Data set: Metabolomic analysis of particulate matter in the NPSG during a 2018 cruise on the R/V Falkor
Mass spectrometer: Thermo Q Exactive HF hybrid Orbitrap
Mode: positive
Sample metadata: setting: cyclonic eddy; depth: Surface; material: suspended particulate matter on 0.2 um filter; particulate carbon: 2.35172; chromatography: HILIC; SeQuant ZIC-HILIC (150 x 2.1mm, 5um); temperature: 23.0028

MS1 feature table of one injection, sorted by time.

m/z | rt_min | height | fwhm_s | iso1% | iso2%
102.055 | 0.09 | 8.0e4 | 3 | - | -
79.022 | 0.09 | 5.3e4 | 3 | - | -
101.035 | 0.09 | 3.9e4 | 3 | - | -
86.061 | 0.12 | 3.0e5 | 6 | 5 | -
93.022 | 0.12 | 2.2e5 | 6 | - | -
95.061 | 0.12 | 2.2e5 | 5 | - | -
69.045 | 0.12 | 1.7e5 | 20 | - | -
136.087 | 0.14 | 3.3e5 | 5 | - | -
165.114 | 0.14 | 3.3e5 | 4 | - | -
720.776 | 0.14 | 2.9e5 | 4 | - | -
396.849 | 0.14 | 2.9e5 | 4 | - | -
108.056 | 0.14 | 2.8e5 | 4 | - | -
590.857 | 0.14 | 2.7e5 | 4 | - | -
127.087 | 0.14 | 2.7e5 | 4 | - | -
354.895 | 0.14 | 2.5e5 | 4 | - | -
89.072 | 0.14 | 2.5e5 | 4 | - | -
764.740 | 0.14 | 2.3e5 | 4 | - | -
96.081 | 0.14 | 2.2e5 | 3 | - | -
109.076 | 0.14 | 2.2e5 | 7 | - | -
152.082 | 0.14 | 2.0e5 | 5 | - | -
319.895 | 0.14 | 1.9e5 | 4 | - | -
166.098 | 0.14 | 1.7e5 | 17 | - | -
117.103 | 0.14 | 1.7e5 | 6 | - | -
822.795 | 0.14 | 1.7e5 | 5 | - | -
139.086 | 0.14 | 1.5e5 | 5 | - | -
137.107 | 0.14 | 1.1e5 | 20 | - | -
90.092 | 0.14 | 9.8e4 | 205 | - | -
356.856 | 0.15 | 3.0e5 | 7 | - | -
332.869 | 0.15 | 2.5e5 | 7 | - | -
778.831 | 0.15 | 2.4e5 | 5 | - | -
184.889 | 0.15 | 2.4e5 | 8 | - | -
224.882 | 0.15 | 2.0e5 | 7 | - | -
442.901 | 0.15 | 2.0e5 | 11 | - | -
125.108 | 0.15 | 1.6e5 | 290 | - | -
358.893 | 0.15 | 1.4e5 | 12 | - | -
884.794 | 0.15 | 1.4e5 | 11 | - | -
146.926 | 0.15 | 1.3e5 | 24 | - | -
310.877 | 0.15 | 1.1e5 | 9 | - | -
358.880 | 0.17 | 2.0e5 | 33 | - | -
184.170 | 0.17 | 1.9e5 | 309 | - | -
294.874 | 0.17 | 1.4e5 | 9 | - | -
186.912 | 0.17 | 1.3e5 | 6 | - | -
290.853 | 0.17 | 1.3e5 | 10 | - | -
204.913 | 0.17 | 1.3e5 | 10 | - | -
318.228 | 0.17 | 1.2e5 | 64 | - | -
398.872 | 0.17 | 9.3e4 | 32 | - | -
142.939 | 0.17 | 8.8e4 | 19 | - | -
293.136 | 0.17 | 6.7e4 | 67 | - | -
151.148 | 0.17 | 6.6e4 | 4 | - | -
120.941 | 0.17 | 6.0e4 | 16 | - | -
292.908 | 0.18 | 3.1e5 | 48 | - | -
320.207 | 0.18 | 3.1e5 | 294 | - | -
362.217 | 0.18 | 2.9e5 | 118 | - | -
294.952 | 0.18 | 2.4e5 | 85 | - | -
80.948 | 0.18 | 2.0e5 | 35 | - | -
271.115 | 0.18 | 2.0e5 | 295 | - | -
346.222 | 0.18 | 2.0e5 | 69 | - | -
164.921 | 0.18 | 2.0e5 | 30 | - | -
136.112 | 0.18 | 1.4e5 | 116 | - | -
420.259 | 0.18 | 1.4e5 | 35 | - | -
406.244 | 0.18 | 1.2e5 | 96 | - | -
334.944 | 0.18 | 1.2e5 | 31 | - | -
292.212 | 0.18 | 1.0e5 | 49 | - | -
143.070 | 0.18 | 6.9e4 | 16 | - | -
172.097 | 0.18 | 6.8e4 | 23 | - | -
241.155 | 0.18 | 6.3e4 | 14 | - | -
82.014 | 0.18 | 5.9e4 | 10 | - | -
209.079 | 0.18 | 5.8e4 | 4 | - | -
141.055 | 0.18 | 5.7e4 | 6 | - | -
157.170 | 0.18 | 5.6e4 | 6 | - | -
177.091 | 0.18 | 5.0e4 | 10 | - | -
364.233 | 0.20 | 2.9e5 | 91 | - | -
102.092 | 0.20 | 2.5e5 | 291 | - | -
253.105 | 0.20 | 2.2e5 | 86 | - | -
283.115 | 0.20 | 2.0e5 | 287 | - | -
269.137 | 0.20 | 1.8e5 | 293 | - | -
251.127 | 0.20 | 9.8e4 | 119 | - | -
404.264 | 0.20 | 9.7e4 | 90 | - | -
237.111 | 0.20 | 9.0e4 | 126 | - | -
366.212 | 0.20 | 7.3e4 | 20 | - | -
82.945 | 0.20 | 6.9e4 | 9 | - | -
179.143 | 0.20 | 6.5e4 | 8 | - | -
223.096 | 0.20 | 5.7e4 | 11 | - | -
357.190 | 0.20 | 5.5e4 | 7 | - | -
290.196 | 0.21 | 2.5e5 | 70 | - | -
309.041 | 0.21 | 2.1e5 | 66 | - | -
304.212 | 0.21 | 1.1e5 | 66 | - | -
378.249 | 0.21 | 1.1e5 | 34 | - | -
360.238 | 0.21 | 1.1e5 | 96 | - | -
188.942 | 0.21 | 8.5e4 | 64 | - | -
357.152 | 0.21 | 6.9e4 | 216 | - | -
309.168 | 0.21 | 6.1e4 | 115 | - | -
119.069 | 0.21 | 5.9e4 | 7 | - | -
408.259 | 0.23 | 1.8e5 | 55 | - | -
341.104 | 0.24 | 3.3e5 | 35 | - | -
350.217 | 0.24 | 2.8e5 | 70 | 22 | -
94.066 | 0.24 | 2.5e5 | 21 | - | -
390.249 | 0.24 | 1.4e5 | 50 | - | -
366.249 | 0.24 | 8.4e4 | 72 | - | -
280.176 | 0.24 | 7.7e4 | 13 | - | -
